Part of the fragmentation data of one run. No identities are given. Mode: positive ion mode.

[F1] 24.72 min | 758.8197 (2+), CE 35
128.9536:100 519.8250:2 764.7388:8 870.7029:18 888.7142:6 910.6951:67 911.6991:4 954.6731:3

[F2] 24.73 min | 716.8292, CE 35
62.9824:3 128.9536:100 340.8819:6 446.8462:24 486.8385:58 499.8282:7 504.8492:3

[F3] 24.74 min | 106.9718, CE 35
55.0530:99 55.0594:100 85.0537:91 95.0264:87

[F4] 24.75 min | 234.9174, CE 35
128.9536:100

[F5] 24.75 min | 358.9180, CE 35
128.9536:100 234.9176:3 340.8818:10

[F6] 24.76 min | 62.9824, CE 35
57.1497:1 62.9825:100

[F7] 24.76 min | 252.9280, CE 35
128.9536:100 226.9364:7 234.9176:7

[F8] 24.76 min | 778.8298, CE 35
128.9536:63 213.8663:3 213.8793:4 340.8825:8 358.8918:2 446.8459:33 464.8579:3 486.8387:100 504.8498:6

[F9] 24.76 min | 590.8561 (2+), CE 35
128.9536:100 413.8600:58 414.3619:3 552.8091:2 658.7748:23 698.7672:27

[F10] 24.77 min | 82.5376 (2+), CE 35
62.0245:4 71.0298:100 71.5299:8 80.0350:24 80.5353:2 82.5377:5 100.0248:6 118.0351:4

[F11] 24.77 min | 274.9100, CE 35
128.9536:100 234.9177:5 274.9101:6

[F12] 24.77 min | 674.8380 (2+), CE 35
128.9536:93 446.8461:20 466.8423:100 467.3438:4 658.7746:7 764.7388:32 800.7610:2 804.7307:2 822.7417:15 870.7031:7 888.7145:2 910.6945:2

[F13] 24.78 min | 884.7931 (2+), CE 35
128.9536:60 446.8461:4 552.8102:40 592.8027:100 605.7922:56 606.2943:4 614.7914:4 870.7028:4 976.6671:3 1082.6313:24

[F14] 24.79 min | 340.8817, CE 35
128.9535:100 234.9176:9 340.8817:13

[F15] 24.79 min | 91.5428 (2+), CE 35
62.3873:10 66.7182:12 69.5260:15 72.5549:11 75.3567:11 75.8750:11 78.4321:10 80.0350:94 80.5229:11 82.9705:13 86.7239:13 89.0403:17 100.0247:100 118.0351:79 150.5970:10

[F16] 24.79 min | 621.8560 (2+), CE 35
128.9536:100 413.8601:97 414.3627:3 552.8106:4 658.7751:26 698.7675:33

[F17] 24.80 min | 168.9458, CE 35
128.9536:100

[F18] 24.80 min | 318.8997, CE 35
128.9536:100 214.1171:5 234.9176:7 274.9101:28

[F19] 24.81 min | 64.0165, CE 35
50.0246:99 54.5233:100

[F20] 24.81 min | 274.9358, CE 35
128.9536:100 234.9178:5

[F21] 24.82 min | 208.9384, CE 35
128.9536:100

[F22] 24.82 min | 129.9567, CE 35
62.9825:17 67.9385:1 87.9135:1 129.9570:100

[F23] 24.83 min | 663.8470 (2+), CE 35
128.9536:85 213.8350:7 446.8459:100 447.3478:5 658.7758:6 764.7388:33

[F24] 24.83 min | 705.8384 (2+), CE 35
128.9536:74 446.8459:13 466.8424:100 467.3440:6 658.7742:7 764.7386:27 800.7626:2 822.7418:14 870.7026:6 888.7126:2

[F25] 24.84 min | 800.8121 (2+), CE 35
128.9536:64 446.8463:3 552.8104:100 764.7392:2 870.7029:3 976.6673:18

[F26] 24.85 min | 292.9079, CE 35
128.9535:100 226.9363:9 292.9078:21

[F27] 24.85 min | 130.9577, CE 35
62.9825:18 70.0083:1 117.0460:1 130.9578:100

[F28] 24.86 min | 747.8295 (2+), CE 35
128.9536:100 499.8283:82 500.3299:5 658.7747:5 764.7392:9 870.7031:48 871.7067:2 888.7141:17

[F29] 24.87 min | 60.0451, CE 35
60.0452:100

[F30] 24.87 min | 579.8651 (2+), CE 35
128.9536:100 393.8638:36 552.8073:2 658.7744:49 659.7751:2

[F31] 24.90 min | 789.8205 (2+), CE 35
128.9536:100 519.8246:6 764.7391:9 870.7031:20 888.7141:5 910.6955:75 911.6984:4

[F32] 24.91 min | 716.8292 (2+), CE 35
128.9536:87 340.8818:8 446.8460:40 464.8573:3 486.8385:100 499.8282:28 504.8494:6 658.7755:2 764.7387:4 870.7026:28 888.7136:7

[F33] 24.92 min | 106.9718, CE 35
55.3305:84 55.4317:95 63.1353:99 72.4799:82 73.1521:100 73.8425:87 79.8700:98 88.6715:99 99.9063:97

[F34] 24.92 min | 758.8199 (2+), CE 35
128.9536:100 764.7390:8 870.7030:18 888.7139:5 910.6951:69 911.6981:3 954.6742:3

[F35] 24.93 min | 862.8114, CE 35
128.9536:100 446.8460:2 552.8103:81

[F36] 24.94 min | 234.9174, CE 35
128.9535:100

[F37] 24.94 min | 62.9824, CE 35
51.8883:1 55.9669:1 56.2068:1 60.1182:1 62.9825:100

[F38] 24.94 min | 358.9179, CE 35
128.9535:100 234.9176:4 340.8818:13

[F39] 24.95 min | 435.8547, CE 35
62.9825:4 128.9536:100

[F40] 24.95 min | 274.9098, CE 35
128.9536:100 234.9178:5 274.9101:7

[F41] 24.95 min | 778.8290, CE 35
128.9536:66 340.8820:10 358.8927:3 446.8461:34 464.8589:3 486.8387:100 504.8493:6

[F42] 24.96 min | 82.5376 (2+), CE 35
62.0245:4 71.0297:100 71.5299:9 80.0350:24 82.5376:4 100.0248:6 118.0351:4

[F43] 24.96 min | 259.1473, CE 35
54.0293:4 56.9552:3 107.8966:4 125.9891:3 128.9536:100 148.8798:3 226.9643:5

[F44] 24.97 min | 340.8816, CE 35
128.9536:100 234.9177:9 340.8820:12

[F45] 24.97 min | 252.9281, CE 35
128.9536:100 226.9364:6 234.9177:7

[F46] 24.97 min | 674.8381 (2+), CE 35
128.9536:100 144.9275:3 446.8460:22 466.8423:99 467.3443:5 658.7744:8 764.7387:36 804.7294:2 822.7416:16 870.7034:7 888.7159:3 910.6960:3

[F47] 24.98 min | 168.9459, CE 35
128.9536:100

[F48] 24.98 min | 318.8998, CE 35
128.9536:100 214.1078:3 234.9177:5 274.9099:25

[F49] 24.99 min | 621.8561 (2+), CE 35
128.9535:100 413.8597:91 414.3615:4 552.8094:3 658.7744:30 698.7673:29

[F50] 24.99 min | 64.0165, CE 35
56.9977:100

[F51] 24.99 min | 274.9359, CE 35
128.9535:100 234.9176:6

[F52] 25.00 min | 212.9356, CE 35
73.8358:2 90.6143:2 105.4731:2 118.3453:2 128.9536:100 210.3272:2

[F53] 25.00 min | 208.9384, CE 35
128.9536:100

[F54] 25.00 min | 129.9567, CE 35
62.9825:18 91.0418:1 109.9798:1 129.9570:100

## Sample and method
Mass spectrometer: Q Exactive
Setting: Puget Sound seawater, 8 m depth, summer
Treatment: 13C7,15N-labelled homarine
Latitude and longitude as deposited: 48.15 N, 123.01 W
Time: 0 hours
Method: HILIC positive mode DDA
Material: marine particulate matter on filter
Dose: 90 nM
Study: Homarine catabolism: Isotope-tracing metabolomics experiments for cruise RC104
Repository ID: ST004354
